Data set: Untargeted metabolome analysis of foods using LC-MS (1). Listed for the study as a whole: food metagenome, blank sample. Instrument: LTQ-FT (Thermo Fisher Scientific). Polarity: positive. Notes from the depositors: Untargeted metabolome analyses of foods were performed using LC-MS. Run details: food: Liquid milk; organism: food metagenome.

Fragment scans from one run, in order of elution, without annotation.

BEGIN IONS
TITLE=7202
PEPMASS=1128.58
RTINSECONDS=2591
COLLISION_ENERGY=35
499.0220 195
703.5117 172
850.7026 251
941.7587 471
975.1318 363
983.5760 150
994.2466 303
1053.5400 157
1080.6885 424
1083.8831 173
1092.0198 823
1107.4468 917
1108.6846 999
1113.3025 382
END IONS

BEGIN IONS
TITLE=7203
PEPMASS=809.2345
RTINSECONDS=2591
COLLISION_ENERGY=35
606.0247 261
691.4112 195
704.8905 199
730.5167 258
753.7640 519
770.9543 193
777.7957 269
778.6252 249
779.8745 259
783.7147 192
785.6130 200
786.2904 999
789.3670 532
END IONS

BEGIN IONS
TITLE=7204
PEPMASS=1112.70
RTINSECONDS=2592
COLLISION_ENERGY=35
863.6819 424
872.6444 394
981.3258 247
1020.8280 278
1057.5374 484
1058.8013 535
1064.7097 595
1076.7722 347
1081.7428 619
1083.2507 874
1084.4362 295
1085.7563 999
1088.8906 275
1092.3638 461
END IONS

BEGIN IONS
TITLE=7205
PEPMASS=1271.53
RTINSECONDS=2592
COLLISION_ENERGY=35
939.0018 144
1032.6250 157
1146.2146 141
1150.3496 136
1210.8907 999
1212.9531 242
1216.3374 595
1217.2196 122
1223.1544 123
1243.0094 240
1244.5109 282
1247.8101 287
1254.3060 167
1255.4753 136
END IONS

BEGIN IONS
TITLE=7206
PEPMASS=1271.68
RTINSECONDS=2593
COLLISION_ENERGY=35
850.8198 249
939.0525 256
1015.7281 137
1145.6715 283
1151.6342 343
1193.0728 175
1210.8225 999
1211.5588 474
1213.0947 248
1216.2458 746
1240.2601 337
1243.3157 211
1247.8739 262
1252.0701 176
END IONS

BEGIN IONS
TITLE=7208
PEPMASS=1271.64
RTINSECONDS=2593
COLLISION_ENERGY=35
982.2065 102
1032.4991 83
1075.9441 125
1151.9229 150
1207.6320 87
1210.8914 999
1211.6631 301
1212.6772 104
1216.3539 526
1217.1492 126
1222.4921 135
1239.6051 158
1246.8298 132
1247.8220 86
END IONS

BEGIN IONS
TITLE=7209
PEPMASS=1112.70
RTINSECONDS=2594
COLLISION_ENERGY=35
829.9492 455
913.8984 172
1020.8738 441
1040.2931 192
1071.8363 404
1076.0308 210
1079.2239 543
1082.6284 452
1083.3022 534
1084.9695 388
1085.8715 261
1089.3158 245
1090.6807 999
1092.5146 376
END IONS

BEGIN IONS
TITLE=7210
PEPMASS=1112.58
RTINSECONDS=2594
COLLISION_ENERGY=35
850.2073 546
877.2439 605
936.5658 696
945.2250 851
974.3748 346
1053.5935 459
1054.4215 462
1061.8389 999
1070.6628 777
1075.9462 548
1079.0125 431
1085.1539 453
1090.4780 662
1096.2251 700
END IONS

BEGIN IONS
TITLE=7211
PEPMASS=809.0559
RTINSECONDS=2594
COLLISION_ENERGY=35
606.1008 277
691.3209 270
704.9937 759
717.2571 278
730.6473 347
753.6888 999
756.8820 541
757.5673 569
759.7545 410
760.7521 276
775.5601 303
777.9803 989
786.6408 822
787.6133 389
END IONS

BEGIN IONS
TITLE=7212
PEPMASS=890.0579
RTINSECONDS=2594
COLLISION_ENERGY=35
786.7064 539
826.1163 619
849.2019 557
850.3671 999
852.6646 788
871.9918 575
872.6695 535
END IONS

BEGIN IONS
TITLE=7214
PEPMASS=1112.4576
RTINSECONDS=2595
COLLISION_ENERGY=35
1015.3511 999
1022.8135 735
1041.5820 392
1063.2405 593
1083.0558 409
1088.7905 630
END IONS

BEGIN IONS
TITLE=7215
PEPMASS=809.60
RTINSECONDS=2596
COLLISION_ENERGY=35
638.2281 179
704.5993 170
730.5760 156
753.7012 390
754.3246 225
756.9465 458
757.6691 216
759.9724 187
761.9605 206
766.0394 183
775.5833 567
777.9951 999
786.7518 918
791.3653 164
END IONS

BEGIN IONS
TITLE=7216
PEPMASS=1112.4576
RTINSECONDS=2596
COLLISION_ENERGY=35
749.6086 850
824.1776 594
840.5306 815
1016.7279 999
1042.2006 727
1064.3278 799
1085.5784 934
1098.1014 794
END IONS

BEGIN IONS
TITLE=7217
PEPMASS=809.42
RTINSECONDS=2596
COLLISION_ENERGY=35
605.8821 168
684.9373 218
730.4545 214
754.0640 160
757.4472 163
773.0185 197
775.3343 154
777.9171 635
783.1417 189
786.3575 999
789.2215 184
END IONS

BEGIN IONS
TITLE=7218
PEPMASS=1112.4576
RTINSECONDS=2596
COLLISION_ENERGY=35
730.6522 419
1070.3070 999
1090.7778 797
1096.1692 477
1097.6893 950
END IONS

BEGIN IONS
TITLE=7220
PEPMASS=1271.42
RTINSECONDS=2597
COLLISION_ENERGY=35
927.5082 175
939.3079 184
977.2136 245
1142.5393 196
1143.1462 237
1151.6289 268
1211.0089 999
1215.5681 279
1216.2754 619
1234.2551 181
1242.1980 231
1243.2346 264
1247.6185 584
1249.7610 210
END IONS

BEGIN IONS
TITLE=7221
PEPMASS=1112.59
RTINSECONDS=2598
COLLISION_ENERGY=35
838.5453 196
873.2098 140
945.7151 273
961.9296 393
970.6628 317
1036.4216 204
1038.6261 137
1077.4963 210
1081.0382 177
1083.0186 515
1084.8676 256
1090.4698 999
1093.7423 578
1094.7842 277
END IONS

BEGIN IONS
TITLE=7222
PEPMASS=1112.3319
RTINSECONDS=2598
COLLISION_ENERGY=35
1014.6458 485
1037.9579 999
1097.9418 967
END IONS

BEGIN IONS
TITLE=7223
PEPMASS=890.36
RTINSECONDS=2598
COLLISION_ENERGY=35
606.1489 430
757.2552 420
807.7261 915
825.2717 570
848.4988 512
849.7410 536
855.3981 331
861.5784 453
863.8491 999
868.7059 377
873.8652 476
876.0337 372
END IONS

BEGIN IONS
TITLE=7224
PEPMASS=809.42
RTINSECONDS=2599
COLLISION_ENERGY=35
690.5256 584
730.4389 627
731.3594 382
749.7528 398
756.0092 685
756.9787 999
776.1159 450
777.9903 923
778.7730 511
794.0074 548
796.2816 983
END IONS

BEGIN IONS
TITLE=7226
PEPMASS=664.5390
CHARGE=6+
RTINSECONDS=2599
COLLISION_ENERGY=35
461.0106 225
599.5739 581
613.5760 999
650.7122 334
687.4319 239
717.1707 282
724.1523 448
748.9622 879
766.7213 566
867.0801 179
916.2838 424
920.4958 437
921.5451 182
965.2625 561
END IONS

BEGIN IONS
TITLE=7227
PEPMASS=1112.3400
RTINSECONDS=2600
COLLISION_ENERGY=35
1027.1552 647
1032.4204 617
1088.8115 999
1091.0652 612
END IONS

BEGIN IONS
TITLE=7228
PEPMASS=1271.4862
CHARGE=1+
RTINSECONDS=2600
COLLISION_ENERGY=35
1142.8943 391
1147.2572 262
1151.5343 283
1180.6169 323
1207.1970 526
1210.7533 999
1211.8529 450
1214.3473 307
1216.1943 899
1238.3540 442
1242.1265 489
1242.7397 430
1246.2070 376
1255.5535 302
END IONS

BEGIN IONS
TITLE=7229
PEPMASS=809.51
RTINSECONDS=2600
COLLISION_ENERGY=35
606.3605 565
704.4634 573
705.1215 428
730.2222 447
753.8176 999
755.9219 530
757.0671 566
759.5829 553
762.0095 601
775.4402 551
778.0870 753
780.0198 471
786.3851 779
789.3107 469
END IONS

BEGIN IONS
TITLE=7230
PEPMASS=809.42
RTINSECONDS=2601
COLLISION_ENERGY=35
676.7255 242
707.7011 190
738.2296 225
753.6769 464
756.3743 232
757.0800 344
763.0788 253
767.4315 193
771.6137 297
775.9326 207
778.1988 711
779.3324 207
786.5153 999
797.2037 269
END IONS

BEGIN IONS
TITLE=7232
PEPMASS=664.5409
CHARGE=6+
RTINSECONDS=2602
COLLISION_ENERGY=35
461.0079 269
579.4805 210
599.4146 471
613.5881 999
650.6889 299
687.4698 238
717.3110 203
724.1544 485
748.9750 940
766.7067 538
916.1767 524
920.4982 405
921.5422 165
965.3659 356
END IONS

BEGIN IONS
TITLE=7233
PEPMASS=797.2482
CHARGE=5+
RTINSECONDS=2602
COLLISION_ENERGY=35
460.9459 92
717.1657 102
724.1523 238
748.9037 792
766.6494 999
867.1175 93
916.2390 222
920.5460 405
965.1116 158
965.7231 212
998.3283 353
1021.9446 651
1995.2141 219
1996.7408 164
END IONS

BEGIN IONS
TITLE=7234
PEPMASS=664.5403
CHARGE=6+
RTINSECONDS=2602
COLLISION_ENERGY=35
460.9919 285
599.3884 492
613.6537 999
650.6442 301
687.5047 300
717.1503 152
724.1738 305
748.9933 823
766.7936 696
867.2684 179
916.2712 259
920.5776 319
965.2583 378
998.4068 160
END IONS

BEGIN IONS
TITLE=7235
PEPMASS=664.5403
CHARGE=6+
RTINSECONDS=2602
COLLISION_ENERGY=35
460.9476 398
599.2972 638
613.5187 999
650.6172 237
687.3359 319
724.1288 500
748.8530 935
766.6816 712
916.1315 323
920.4976 538
965.3108 601
1948.4520 863
1960.7535 219
1998.3289 461
END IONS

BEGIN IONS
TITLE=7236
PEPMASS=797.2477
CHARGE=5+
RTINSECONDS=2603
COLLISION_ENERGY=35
460.8766 98
650.6498 92
724.1766 236
748.9977 741
766.8182 999
867.1033 100
916.2808 266
920.4954 350
921.5464 130
965.2681 390
998.4113 334
1022.0342 646
1957.6508 110
1959.8093 136
END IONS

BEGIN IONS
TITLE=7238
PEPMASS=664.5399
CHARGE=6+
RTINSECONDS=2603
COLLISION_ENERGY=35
461.0219 292
599.3196 392
613.6065 999
650.6341 216
687.3227 231
717.1915 287
724.1068 324
748.9774 832
766.7136 686
867.2498 235
916.3941 388
920.5296 376
965.5987 338
1981.7937 449
END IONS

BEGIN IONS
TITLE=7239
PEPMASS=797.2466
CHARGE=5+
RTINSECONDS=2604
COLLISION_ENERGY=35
460.9497 97
687.3979 85
717.1194 79
724.1164 190
748.8281 540
766.6911 999
916.2066 210
920.4952 350
921.5905 133
965.2549 397
998.3080 301
1021.9169 593
1983.4290 115
1984.9255 228
END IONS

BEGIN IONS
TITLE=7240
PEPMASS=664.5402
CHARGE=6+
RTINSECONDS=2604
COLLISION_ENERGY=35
460.9656 331
579.5371 187
599.4077 570
613.7641 999
650.8072 278
687.5162 237
717.1972 183
724.1600 434
749.0436 936
766.8461 665
916.1169 318
920.5569 358
921.5317 195
965.3813 552
END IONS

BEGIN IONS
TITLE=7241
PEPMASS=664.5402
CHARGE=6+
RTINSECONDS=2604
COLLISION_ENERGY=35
461.0016 311
579.6435 188
599.2580 388
613.5518 999
650.6838 208
687.4018 278
724.2296 448
748.8831 944
766.7562 823
916.1901 321
920.5507 505
965.2097 564
1975.1965 205
1993.0867 264
END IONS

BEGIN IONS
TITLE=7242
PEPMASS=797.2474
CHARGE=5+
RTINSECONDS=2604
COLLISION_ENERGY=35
461.0559 100
650.5842 95
724.0443 188
748.9039 550
766.6365 999
867.0018 95
916.1307 150
920.5275 349
965.1662 329
998.3367 300
1021.8414 489
1926.4036 98
1977.5321 89
1995.0829 106
END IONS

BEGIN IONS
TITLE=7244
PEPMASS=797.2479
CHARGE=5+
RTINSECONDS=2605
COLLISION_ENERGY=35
460.9633 87
650.7112 123
687.3297 124
724.1252 192
748.9244 760
766.6650 999
867.1186 122
916.1557 220
920.5596 374
921.5620 115
965.3898 417
998.3333 331
1021.9985 522
1993.3612 191
END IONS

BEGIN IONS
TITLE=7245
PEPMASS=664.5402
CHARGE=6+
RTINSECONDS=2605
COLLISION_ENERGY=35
460.9816 284
599.3729 331
613.5922 999
650.7166 248
687.3495 235
717.2802 155
724.2122 329
748.9609 782
766.7372 615
867.2468 156
916.0911 252
920.5329 380
965.2448 546
998.2898 189
END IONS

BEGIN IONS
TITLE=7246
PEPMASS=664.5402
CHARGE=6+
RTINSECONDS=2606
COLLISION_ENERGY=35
461.0787 314
579.7177 142
599.4826 472
613.6552 999
650.6182 228
687.4081 270
717.1395 175
724.2133 384
748.9987 888
766.7722 684
916.3010 346
920.5375 332
965.3563 423
1973.0992 191
END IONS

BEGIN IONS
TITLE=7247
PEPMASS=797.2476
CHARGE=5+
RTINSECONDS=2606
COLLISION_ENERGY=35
650.5047 93
717.0638 135
724.0700 214
748.7947 664
766.6517 999
867.0880 102
916.0869 235
920.5261 377
965.0768 329
991.5310 102
998.1028 342
1021.8463 545
1968.2926 122
1970.5980 154
END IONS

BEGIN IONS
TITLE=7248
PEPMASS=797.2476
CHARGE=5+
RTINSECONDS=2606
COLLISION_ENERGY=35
460.9769 76
650.6489 70
687.4535 109
717.1408 128
724.2570 283
748.9396 534
766.7863 999
916.3552 185
920.4651 329
921.5975 128
965.4255 393
998.3326 269
1021.8235 448
1022.5236 185
END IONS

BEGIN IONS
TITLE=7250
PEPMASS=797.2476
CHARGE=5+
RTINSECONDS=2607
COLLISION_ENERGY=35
687.4424 111
717.3154 134
724.1964 267
748.9699 693
766.7803 999
867.2601 107
916.2543 208
920.5071 370
921.5488 144
965.3272 372
998.1702 276
998.7751 145
1022.0554 593
1988.4791 111
END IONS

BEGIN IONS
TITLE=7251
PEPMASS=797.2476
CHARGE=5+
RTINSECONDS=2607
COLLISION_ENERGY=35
687.3679 136
724.0270 207
748.8295 585
766.7390 999
867.2075 117
916.1870 238
920.5137 421
921.5353 89
965.2258 349
991.5234 91
998.1626 310
1021.8915 589
1973.6057 107
1988.2874 95
END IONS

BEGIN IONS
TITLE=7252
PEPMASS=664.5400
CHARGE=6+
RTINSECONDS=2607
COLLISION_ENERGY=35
461.0814 202
599.4116 394
613.6489 999
650.7214 174
687.6082 197
717.1540 194
724.3625 307
749.0997 948
766.8931 782
916.1083 192
920.5239 384
921.4864 172
965.4040 370
1965.9904 173
END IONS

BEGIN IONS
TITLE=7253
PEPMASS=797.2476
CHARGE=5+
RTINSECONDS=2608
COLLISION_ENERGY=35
461.0970 112
650.8141 104
687.3791 124
717.5850 104
724.2262 298
749.0026 939
766.9040 999
916.3110 300
920.5731 398
921.5694 120
965.4692 434
997.9843 111
998.5953 258
1022.0562 614
END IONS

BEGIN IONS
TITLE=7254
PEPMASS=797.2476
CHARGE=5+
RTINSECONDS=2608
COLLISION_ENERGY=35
650.4661 220
724.0079 296
748.6799 795
766.6562 982
867.1067 252
920.5588 519
965.0789 495
998.0933 372
1021.8088 911
1932.6141 248
1943.3234 999
1970.9471 220
1975.2894 710
1985.3088 304
END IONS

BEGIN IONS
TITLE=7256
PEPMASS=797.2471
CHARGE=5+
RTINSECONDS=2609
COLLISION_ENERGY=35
717.3406 113
724.1891 215
748.9613 798
766.8133 999
867.2910 111
916.3047 261
920.5175 349
921.5379 138
964.9195 105
965.5599 320
998.1606 208
998.7652 196
1022.1151 621
1920.1442 232
END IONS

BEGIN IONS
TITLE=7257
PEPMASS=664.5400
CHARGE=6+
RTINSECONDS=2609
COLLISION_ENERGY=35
461.0278 231
599.4008 441
613.6608 967
650.8161 216
687.5654 209
717.2353 155
724.3271 349
749.0925 836
766.8392 999
916.4016 231
920.5117 391
921.5784 172
965.2986 278
1942.4069 161
END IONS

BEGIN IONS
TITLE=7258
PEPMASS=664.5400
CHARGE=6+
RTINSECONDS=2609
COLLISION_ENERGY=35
461.0129 244
599.2192 535
613.4874 999
650.5152 276
687.2481 242
716.8873 233
724.0680 407
748.7580 850
766.5818 519
916.0663 492
920.5217 667
965.0366 664
998.0727 263
1986.1038 289
END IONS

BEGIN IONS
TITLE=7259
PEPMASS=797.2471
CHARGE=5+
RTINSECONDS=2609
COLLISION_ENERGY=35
716.9208 143
723.9128 180
748.7527 806
766.5261 999
866.9298 154
916.0967 256
920.5826 490
945.6506 86
965.1438 473
991.5762 154
998.0263 301
1021.8937 651
1993.3538 88
1998.8245 114
END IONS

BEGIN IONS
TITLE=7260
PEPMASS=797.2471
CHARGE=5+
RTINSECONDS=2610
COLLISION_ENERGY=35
687.5483 143
717.2884 111
724.3502 269
749.0728 696
766.8603 999
867.2732 85
916.4819 175
920.5193 333
921.5670 121
965.4770 316
991.5374 68
998.3167 229
999.0430 100
1022.1626 587
END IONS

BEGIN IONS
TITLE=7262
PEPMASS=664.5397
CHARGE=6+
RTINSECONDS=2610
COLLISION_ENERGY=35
460.8790 125
599.5601 424
613.6163 999
650.7801 199
717.2497 143
724.2208 201
749.0677 783
766.8847 732
867.3226 135
916.3726 235
920.5139 357
921.5587 169
965.3938 315
998.4814 118
END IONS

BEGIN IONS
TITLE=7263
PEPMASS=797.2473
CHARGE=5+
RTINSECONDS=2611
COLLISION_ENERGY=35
461.0933 81
650.6635 90
687.4832 117
717.2874 100
724.2166 240
748.9754 714
766.7923 999
916.4612 229
920.4961 368
921.5974 139
964.9162 102
965.5921 276
998.4346 344
1022.0212 596
END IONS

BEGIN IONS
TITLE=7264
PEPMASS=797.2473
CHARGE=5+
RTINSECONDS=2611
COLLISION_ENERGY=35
650.4481 142
748.8035 797
766.5718 999
915.9745 186
920.5584 349
965.0105 264
998.0983 357
1021.7806 566
1962.9283 189
1983.9177 297
1988.7439 358
1995.5247 176
1997.4152 156
1998.8043 363
END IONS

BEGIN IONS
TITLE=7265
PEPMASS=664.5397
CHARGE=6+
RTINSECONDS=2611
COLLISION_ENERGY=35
460.9053 400
579.4529 351
599.2174 567
613.4656 952
650.6120 377
717.1215 286
724.1517 469
748.7632 999
766.6841 822
916.0814 598
920.6459 415
965.0317 509
1955.9730 297
1981.9728 348
END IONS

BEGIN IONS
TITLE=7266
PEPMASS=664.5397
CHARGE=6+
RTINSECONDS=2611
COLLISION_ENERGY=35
461.0388 219
579.5731 147
599.5167 467
613.6686 978
650.6389 147
687.5258 254
717.2859 121
724.3520 357
749.1095 904
766.8585 999
916.5408 213
920.5679 359
921.5879 208
965.7278 286
END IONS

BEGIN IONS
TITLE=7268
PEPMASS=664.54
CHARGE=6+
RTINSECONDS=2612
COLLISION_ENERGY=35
460.9733 379
599.2659 552
613.4024 999
717.0563 227
724.0491 487
748.8058 858
766.5633 601
916.0757 300
920.5041 411
965.1298 499
1937.3702 232
1980.3347 276
1993.5211 237
1997.6715 235
END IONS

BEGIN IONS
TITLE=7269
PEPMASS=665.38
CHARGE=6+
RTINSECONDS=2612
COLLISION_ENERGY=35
461.1066 252
579.5770 147
599.4565 479
613.6999 999
650.8275 194
687.4940 215
724.4149 412
748.9778 678
749.6821 174
766.8365 759
916.3029 165
920.5213 339
921.5084 185
965.5195 425
END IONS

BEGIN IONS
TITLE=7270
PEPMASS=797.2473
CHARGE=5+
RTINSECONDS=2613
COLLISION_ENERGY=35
460.9189 77
650.8754 83
687.4637 66
724.2601 345
749.0403 695
766.8720 999
916.4094 181
920.5339 297
921.5510 138
965.2524 172
965.9128 81
991.5200 63
998.3882 295
1022.3313 448
END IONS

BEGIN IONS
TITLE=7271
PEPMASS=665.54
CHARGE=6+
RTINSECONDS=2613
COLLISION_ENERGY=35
461.0392 171
599.5361 359
613.7381 999
650.8126 115
717.2820 98
724.3549 308
749.1879 757
766.9490 686
867.3462 97
916.2145 98
916.8459 125
920.5105 261
921.4756 138
965.5510 282
END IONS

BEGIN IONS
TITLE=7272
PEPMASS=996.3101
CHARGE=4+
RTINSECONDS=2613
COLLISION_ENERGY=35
647.1233 720
857.7115 217
920.5801 271
965.3513 215
1021.8809 387
1022.6874 297
1042.7966 240
1103.4871 327
1178.8459 193
1345.4659 185
1346.1385 999
1347.1016 651
1431.3531 240
1989.4435 232
END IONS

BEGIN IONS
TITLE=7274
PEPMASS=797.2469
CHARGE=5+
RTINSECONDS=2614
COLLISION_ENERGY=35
650.7704 106
717.3589 101
724.1641 201
748.5463 93
749.1523 903
766.8714 999
916.3676 207
920.4839 361
921.5182 217
965.2869 240
965.9218 158
998.3332 355
1021.7332 119
1022.3657 631
END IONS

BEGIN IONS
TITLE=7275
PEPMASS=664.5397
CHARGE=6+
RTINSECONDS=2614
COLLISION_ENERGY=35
461.0414 202
579.5937 148
599.4146 412
613.6356 999
687.6023 218
717.2399 155
724.2744 347
749.1396 815
766.8630 766
916.5583 197
920.5520 368
921.5496 163
965.2667 228
965.9196 172
END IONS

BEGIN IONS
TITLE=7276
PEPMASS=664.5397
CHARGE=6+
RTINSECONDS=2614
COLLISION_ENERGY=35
461.5563 134
579.7359 149
599.5772 537
613.7770 999
650.8590 195
687.6420 178
717.3883 177
724.3818 305
749.2582 803
766.9152 716
916.4265 239
920.5258 294
921.5688 188
965.6036 450
END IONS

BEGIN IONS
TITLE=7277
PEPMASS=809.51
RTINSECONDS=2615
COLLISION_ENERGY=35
583.4205 315
676.4174 470
677.5576 382
702.3321 331
731.4790 459
732.4806 467
756.8692 359
758.2829 436
762.6638 366
780.7421 839
784.0434 335
786.1921 506
789.3681 999
796.8580 662
END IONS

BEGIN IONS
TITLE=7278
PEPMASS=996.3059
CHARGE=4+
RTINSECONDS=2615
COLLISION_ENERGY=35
647.1689 435
920.5586 225
965.6744 172
1022.0029 397
1042.6338 145
1043.3086 147
1103.4612 333
1178.6787 181
1206.2581 142
1211.5081 150
1276.5990 185
1346.1095 999
1347.0577 439
1431.3815 253
END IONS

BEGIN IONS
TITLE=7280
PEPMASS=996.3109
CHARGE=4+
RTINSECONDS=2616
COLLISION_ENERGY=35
647.1844 461
920.6545 155
1022.0199 490
1022.7898 136
1043.0125 253
1103.4167 159
1104.1155 145
1178.9091 327
1211.6375 166
1346.0792 999
1346.9767 634
1532.6598 183
1982.4324 252
1987.6345 141
END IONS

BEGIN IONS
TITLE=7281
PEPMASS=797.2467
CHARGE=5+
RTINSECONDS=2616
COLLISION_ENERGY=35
461.1464 60
650.9520 105
687.6369 74
717.3405 78
724.5380 234
749.1916 770
766.9351 999
867.4457 98
916.4832 197
920.5246 232
921.5496 168
965.5812 317
998.6415 279
1022.4517 478
END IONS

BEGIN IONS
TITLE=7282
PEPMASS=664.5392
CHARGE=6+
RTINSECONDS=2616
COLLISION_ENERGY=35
461.0783 219
599.5133 398
613.7253 999
650.6985 139
687.6663 180
717.4171 123
724.4312 373
749.3032 658
766.9284 713
867.4108 120
916.3699 225
920.5214 263
921.5498 153
965.5385 317
END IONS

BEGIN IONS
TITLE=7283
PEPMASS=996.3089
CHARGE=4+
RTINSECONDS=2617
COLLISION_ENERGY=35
638.3157 147
647.2677 429
857.6295 155
920.4548 211
965.2051 223
1022.1731 244
1043.1852 282
1178.7468 374
1244.2461 146
1346.0570 999
1346.9027 362
1431.1348 202
1997.6410 220
1999.4689 449
END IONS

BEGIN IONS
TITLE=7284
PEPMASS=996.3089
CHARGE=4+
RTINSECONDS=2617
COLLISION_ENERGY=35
638.2997 327
647.2488 560
1021.9187 574
1042.8694 445
1103.5377 317
1178.9309 347
1345.8636 510
1346.5846 999
1347.3287 587
1910.1071 378
1918.1257 449
1958.6044 746
1963.6370 312
1965.7269 350
END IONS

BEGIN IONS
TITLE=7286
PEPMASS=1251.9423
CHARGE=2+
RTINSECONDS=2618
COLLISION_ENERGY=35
893.1982 130
1105.8474 105
1142.3359 263
1216.2439 441
1339.0789 160
1339.7734 160
1360.7909 999
1520.0858 321
1949.6754 261
1957.5485 90
1958.8724 132
1973.8391 101
1976.2079 98
1990.5165 97
END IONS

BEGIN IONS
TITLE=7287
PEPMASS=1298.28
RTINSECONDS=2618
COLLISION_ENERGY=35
1142.3948 999
1197.1230 220
1216.6243 371
1222.7476 225
1250.4778 628
1260.0200 613
1264.2598 272
1267.0750 418
1270.6323 222
1275.1864 716
1276.6521 234
1277.3842 340
1278.7974 395
1281.0530 637
END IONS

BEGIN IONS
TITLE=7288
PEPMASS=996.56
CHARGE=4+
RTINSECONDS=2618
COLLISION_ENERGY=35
646.9760 394
920.5493 283
965.1538 242
1021.9825 794
1042.8743 507
1103.4086 392
1178.9626 250
1345.7374 569
1346.5402 999
1532.9283 275
1977.1337 554
1979.3751 278
1989.5009 331
1999.3392 353
END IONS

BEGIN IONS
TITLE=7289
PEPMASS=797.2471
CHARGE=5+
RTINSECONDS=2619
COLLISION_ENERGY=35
461.0118 97
687.6779 80
717.6674 60
724.4178 268
749.1890 707
766.9649 999
916.4789 154
920.5535 262
921.5588 170
965.6682 333
998.5122 277
999.2914 50
1021.6909 62
1022.4510 453
END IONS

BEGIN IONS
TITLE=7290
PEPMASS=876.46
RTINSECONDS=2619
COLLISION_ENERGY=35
747.3476 369
754.5497 357
762.0970 364
786.6613 847
802.7130 999
812.3726 556
829.3217 340
834.9185 579
843.6874 335
847.2126 572
END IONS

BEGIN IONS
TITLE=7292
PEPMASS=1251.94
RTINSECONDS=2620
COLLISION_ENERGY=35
893.4025 120
1088.9620 67
1094.5118 71
1105.8730 158
1142.3806 609
1143.5664 76
1189.6971 127
1191.8899 120
1203.3376 79
1207.6857 67
1212.9874 148
1216.3738 999
1234.3220 69
1235.7926 69
END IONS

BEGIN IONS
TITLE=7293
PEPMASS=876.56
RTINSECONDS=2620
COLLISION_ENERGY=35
753.7836 318
761.9364 999
786.6908 486
788.5335 255
825.5590 513
829.7276 631
831.7543 347
834.9218 282
838.5848 348
842.5685 210
848.9322 241
END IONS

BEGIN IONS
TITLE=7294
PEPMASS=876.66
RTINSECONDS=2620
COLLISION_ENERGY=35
670.3054 480
717.4283 443
753.7952 514
757.1506 529
762.0202 864
786.4490 350
800.3256 419
802.5756 501
825.8657 386
829.5783 999
830.3018 887
849.4283 451
END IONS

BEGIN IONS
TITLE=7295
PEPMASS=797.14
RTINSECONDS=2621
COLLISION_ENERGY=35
505.3992 181
670.3693 254
671.2237 166
687.1046 186
690.6568 152
748.7960 271
753.8397 999
754.4988 225
757.4752 380
762.0597 969
766.3947 727
774.1075 141
775.8190 132
778.2379 795
END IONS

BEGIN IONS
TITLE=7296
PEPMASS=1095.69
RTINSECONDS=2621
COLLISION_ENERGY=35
996.3741 574
1072.8237 999
1076.3618 575
1078.8082 553
END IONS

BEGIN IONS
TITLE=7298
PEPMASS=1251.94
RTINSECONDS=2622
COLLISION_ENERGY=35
620.4868 83
761.8112 118
893.1699 141
1100.0417 113
1105.7570 116
1142.3197 572
1143.2349 102
1191.5741 98
1203.2627 178
1210.8762 117
1216.2380 999
1222.7615 477
1225.5779 114
1235.1178 99
END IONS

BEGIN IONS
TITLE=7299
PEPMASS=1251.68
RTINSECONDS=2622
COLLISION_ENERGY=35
972.1005 287
1100.3887 999
1104.0293 298
1142.8503 575
1144.1246 321
1190.8519 437
1192.5623 487
1195.8884 315
1199.9729 444
1203.8828 803
1214.1331 314
1219.7100 538
1221.2554 292
1223.0708 326
END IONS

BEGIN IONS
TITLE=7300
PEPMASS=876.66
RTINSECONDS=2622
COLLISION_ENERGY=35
670.4072 289
730.5496 235
750.7650 342
754.1381 235
757.1882 216
761.9803 593
786.3687 999
802.3523 208
805.1902 203
805.8627 305
829.6766 797
830.4293 251
835.3402 393
857.0483 240
END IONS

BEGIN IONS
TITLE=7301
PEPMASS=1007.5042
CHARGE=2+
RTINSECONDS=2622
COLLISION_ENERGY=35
415.2363 183
845.7797 114
887.7029 98
905.6711 175
950.9581 117
989.8154 122
1275.5631 82
1468.7391 127
1469.7026 83
1581.8379 96
1599.7754 999
1600.8615 647
1951.9186 92
1956.7477 243
END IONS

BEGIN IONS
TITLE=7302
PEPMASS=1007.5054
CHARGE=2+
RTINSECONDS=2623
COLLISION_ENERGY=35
415.3003 160
896.7219 149
905.5607 125
951.0509 82
1389.6936 103
1468.7206 126
1479.6053 83
1581.7534 115
1599.7734 999
1600.8125 180
1689.8732 90
1936.5729 130
1977.0710 76
1996.9364 127
END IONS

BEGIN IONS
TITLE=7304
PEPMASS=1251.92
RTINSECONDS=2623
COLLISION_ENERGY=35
1032.6522 142
1099.7332 129
1100.3779 149
1142.1692 974
1142.8682 398
1153.4060 141
1191.9105 210
1198.9684 202
1210.5674 153
1216.3577 999
1222.2264 301
1223.1746 143
1224.2139 173
1239.2903 153
END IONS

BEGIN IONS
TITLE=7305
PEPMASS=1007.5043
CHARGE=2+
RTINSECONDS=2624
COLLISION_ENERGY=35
415.2751 198
845.5654 103
887.7827 102
896.6927 140
905.4697 131
951.1121 89
989.8418 82
1468.7804 103
1479.6931 85
1582.7351 95
1599.7982 999
1600.8220 480
1976.6708 123
1996.4845 171
END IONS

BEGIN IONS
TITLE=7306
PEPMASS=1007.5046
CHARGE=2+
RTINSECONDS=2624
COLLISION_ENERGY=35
415.2567 193
896.5165 115
905.4523 90
951.0948 98
989.5723 103
1275.6418 89
1389.7371 109
1468.7415 100
1479.6494 101
1581.7720 123
1599.7589 999
1600.8073 178
1689.7966 105
1989.4011 119
END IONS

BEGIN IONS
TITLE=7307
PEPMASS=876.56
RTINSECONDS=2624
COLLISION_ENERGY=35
762.1806 427
786.4944 999
826.0874 407
827.3823 500
831.4718 477
851.4188 482
END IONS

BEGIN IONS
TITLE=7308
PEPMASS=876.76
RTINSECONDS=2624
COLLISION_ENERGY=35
647.8798 227
670.1529 320
730.6506 255
753.7990 342
756.9669 384
762.0374 284
783.3476 227
795.0467 186
802.7433 259
829.8195 999
END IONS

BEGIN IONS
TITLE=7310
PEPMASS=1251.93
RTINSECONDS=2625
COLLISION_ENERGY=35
893.0929 180
1088.8822 224
1099.7401 408
1142.2061 999
1150.0339 327
1170.2754 179
1191.9745 339
1202.9185 178
1211.0526 254
1216.3937 945
1217.9044 217
1218.9725 270
1222.6833 712
1232.0845 204
END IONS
